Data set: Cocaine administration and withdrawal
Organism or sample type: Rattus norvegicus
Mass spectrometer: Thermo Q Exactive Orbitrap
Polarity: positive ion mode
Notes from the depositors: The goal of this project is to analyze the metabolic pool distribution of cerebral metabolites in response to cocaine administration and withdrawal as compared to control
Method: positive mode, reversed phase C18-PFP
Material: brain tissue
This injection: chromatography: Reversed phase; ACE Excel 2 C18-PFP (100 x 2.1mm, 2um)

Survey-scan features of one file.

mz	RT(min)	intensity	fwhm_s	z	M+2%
845.9	4.31	4.4e4	3	-	-
844.0	4.31	3.9e4	2	-	-
988.7	4.31	3.7e4	2	-	-
554.1	4.32	9.2e4	2	-	-
951.4	4.32	3.9e4	3	-	-
990.0	4.32	6.0e4	4	-	-
832.2	4.32	5.3e4	2	-	-
916.6	4.32	5.0e4	1	1	-
930.6	4.32	4.7e4	3	-	-
974.6	4.32	4.3e4	3	-	-
953.9	4.32	3.9e4	4	-	-
888.0	4.32	3.9e4	3	-	-
918.7	4.32	3.0e4	2	-	-
972.5	4.32	3.0e4	4	-	-
854.8	4.32	2.9e4	3	-	-
568.9	4.33	7.6e4	3	-	-
561.5	4.33	6.6e4	2	-	-
555.6	4.33	6.4e4	3	1	-
937.5	4.33	5.0e4	3	-	-
160.3	4.33	4.0e4	17	-	-
841.5	4.33	3.7e4	4	-	-
970.5	4.33	3.6e4	3	-	-
995.2	4.34	5.3e4	3	-	-
316.1	4.34	2.8e4	3	-	-
204.9	4.35	1.0e5	14	-	-
206.1	4.35	5.4e4	28	-	-
956.6	4.35	4.9e4	3	-	-
562.6	4.35	4.1e4	2	1	-
583.5	4.35	9.3e4	1	-	-
576.2	4.35	6.6e4	3	1	-
878.4	4.35	5.7e4	2	-	-
830.7	4.35	4.6e4	1	-	-
570.5	4.35	4.5e4	3	-	-
234.0	4.35	4.4e4	41	-	-
231.1	4.35	4.2e4	3	-	-
900.7	4.35	3.7e4	3	-	-
751.4	4.35	3.5e4	1	-	-
222.2	4.35	3.2e4	16	-	-
982.1	4.36	6.0e4	5	-	-
921.3	4.36	6.0e4	3	-	-
992.5	4.36	5.7e4	4	-	-
764.6	4.36	5.2e4	2	1	-
208.5	4.36	4.3e4	7	-	-
933.0	4.36	3.3e4	3	-	-
896.3	4.36	2.9e4	2	-	-
976.6	4.37	9.1e4	2	1	15
922.5	4.37	6.4e4	3	-	-
920.9	4.37	5.8e4	2	-	-
598.1	4.37	5.8e4	2	-	-
585.1	4.37	5.4e4	3	1	-
987.6	4.37	5.2e4	6	-	-
894.6	4.37	5.0e4	3	-	-
579.4	4.37	4.1e4	2	1	-
994.4	4.37	4.0e4	3	-	-
908.9	4.37	3.6e4	4	-	-
590.5	4.37	3.4e4	3	-	-
983.9	4.37	3.1e4	4	-	-
596.5	4.38	1.3e5	3	-	-
591.0	4.38	6.1e4	3	1	-
908.4	4.38	5.3e4	5	-	-
989.3	4.38	4.7e4	3	1	-
454.3	4.38	4.5e4	5	-	-
985.8	4.38	3.2e4	4	-	-
611.3	4.38	1.1e5	3	-	-
206.8	4.38	6.3e4	19	-	-
892.8	4.38	3.4e4	2	-	-
599.7	4.38	3.3e4	2	-	-
593.9	4.38	3.1e4	2	-	-
612.8	4.39	5.5e4	2	1	-
763.6	4.39	5.2e4	2	-	-
463.0	4.39	4.4e4	4	-	-
464.1	4.39	3.7e4	3	-	-
606.4	4.39	3.4e4	3	-	-
474.0	4.40	5.8e4	3	-	-
984.8	4.40	5.4e4	1	-	-
627.4	4.40	5.0e4	2	-	-
906.0	4.40	4.5e4	2	-	-
174.2	4.40	3.9e4	41	-	-
620.3	4.41	6.9e4	2	1	-
929.8	4.41	3.7e4	2	-	-
456.9	4.41	3.1e4	3	-	-
640.6	4.42	9.6e4	2	-	-
485.1	4.42	7.8e4	3	-	-
486.3	4.42	5.8e4	3	-	-
989.2	4.42	3.9e4	3	1	-
629.1	4.42	3.5e4	2	-	-
642.1	4.42	3.2e4	3	-	-
945.6	4.43	7.7e4	2	1	-
862.5	4.43	6.7e4	2	-	-
155.1	4.43	4.3e4	71	-	-
483.0	4.43	3.4e4	2	-	-
956.3	4.43	3.0e4	3	-	-
840.3	4.43	2.9e4	4	-	-
655.5	4.44	7.4e4	3	-	-
496.1	4.44	7.1e4	2	-	-
290.2	4.44	4.6e4	3	-	-
497.2	4.44	4.2e4	2	-	-
478.8	4.44	4.0e4	2	-	-
643.8	4.44	3.7e4	2	1	-
957.6	4.44	3.5e4	3	1	-
973.6	4.44	3.5e4	3	-	-
971.2	4.44	3.2e4	3	-	-
487.4	4.44	3.1e4	3	-	-
978.1	4.44	3.0e4	5	-	-
187.0	4.45	1.0e5	38	-	-
951.7	4.45	6.7e4	3	1	-
655.1	4.45	5.2e4	3	-	-
968.1	4.45	3.9e4	3	-	-
954.8	4.45	3.8e4	3	-	-
967.5	4.45	3.7e4	3	-	-
494.1	4.45	3.7e4	3	-	-
939.2	4.45	3.3e4	3	1	-
204.2	4.45	9.0e4	8	-	-
669.9	4.45	7.1e4	2	1	-
507.1	4.45	6.4e4	3	-	-
944.5	4.45	5.2e4	3	-	-
872.9	4.45	4.8e4	5	1	-
822.7	4.45	4.7e4	2	1	-
508.2	4.45	4.6e4	2	-	-
499.1	4.45	4.3e4	3	1	-
810.7	4.45	4.0e4	3	-	-
509.2	4.45	3.8e4	3	-	-
932.6	4.45	3.6e4	3	-	-
776.0	4.45	3.5e4	2	-	-
513.8	4.45	3.2e4	3	-	-
891.2	4.45	3.2e4	3	-	-
878.8	4.45	3.2e4	3	-	-
658.5	4.45	3.2e4	3	-	-
279.1	4.45	3.0e4	4	-	-
865.4	4.46	1.1e5	4	1	-
871.5	4.46	1.0e5	3	1	-
884.0	4.46	8.5e4	3	-	-
803.6	4.46	7.0e4	3	-	-
879.2	4.46	5.9e4	3	1	-
873.3	4.46	5.4e4	3	1	-
805.0	4.46	5.0e4	2	1	-
922.8	4.46	4.9e4	3	-	-
257.8	4.46	4.5e4	2	-	-
891.7	4.46	4.3e4	4	-	-
893.1	4.46	4.1e4	3	-	-
878.4	4.46	4.0e4	4	-	-
980.4	4.46	4.0e4	3	-	-
858.1	4.46	3.9e4	4	-	-
888.6	4.46	3.7e4	4	1	-
943.8	4.46	3.6e4	3	-	-
284.0	4.46	3.5e4	3	-	-
954.3	4.46	3.5e4	3	-	-
969.5	4.46	2.9e4	5	-	-
871.0	4.47	8.1e4	4	-	-
247.2	4.47	8.1e4	2	-	-
684.6	4.47	6.5e4	2	-	-
518.0	4.47	6.4e4	3	1	-
798.0	4.47	5.6e4	2	-	-
886.9	4.47	5.3e4	4	1	-
803.4	4.47	4.6e4	3	1	-
919.2	4.47	4.3e4	3	-	-
883.1	4.47	3.6e4	3	-	-
816.9	4.47	3.6e4	3	-	-
808.7	4.47	3.6e4	4	1	-
858.8	4.47	3.5e4	3	1	-
810.9	4.47	3.5e4	5	1	-
877.5	4.47	3.5e4	3	-	-
819.9	4.47	3.0e4	3	-	-
465.2	4.48	6.6e4	2	-	-
449.0	4.48	4.8e4	3	-	-
876.5	4.48	3.8e4	5	-	-
819.2	4.48	3.2e4	4	-	-
875.5	4.48	3.0e4	3	-	-
699.1	4.48	2.9e4	3	-	-
210.2	4.48	8.4e4	3	-	-
529.1	4.48	7.2e4	2	-	-
884.9	4.48	6.8e4	4	-	-
231.2	4.48	5.2e4	3	-	-
870.3	4.48	4.6e4	5	-	-
524.5	4.48	3.6e4	3	-	-
317.1	4.48	3.4e4	3	-	-
232.1	4.48	3.0e4	5	-	-
208.1	4.49	8.8e4	4	-	-
449.3	4.49	4.2e4	3	-	-
516.0	4.49	3.8e4	3	-	-
268.2	4.49	3.1e4	9	-	-
902.7	4.49	3.1e4	3	-	-
511.7	4.49	2.8e4	3	-	-
540.0	4.49	6.9e4	2	1	-
714.0	4.49	5.1e4	2	1	-
522.9	4.49	4.2e4	2	-	-
915.1	4.49	3.5e4	2	-	-
868.6	4.49	3.2e4	5	-	-
322.3	4.50	5.7e4	2	1	-
212.4	4.50	5.6e4	8	-	-
175.0	4.50	4.7e4	53	-	-
926.3	4.50	3.7e4	7	-	-
526.9	4.50	3.3e4	2	-	-
903.4	4.50	3.0e4	3	-	-
224.1	4.50	2.9e4	5	-	-
542.6	4.50	2.8e4	3	-	-
551.0	4.51	6.5e4	2	-	-
538.2	4.51	3.5e4	3	-	-
546.8	4.51	3.4e4	2	-	-
216.2	4.51	3.4e4	3	-	-
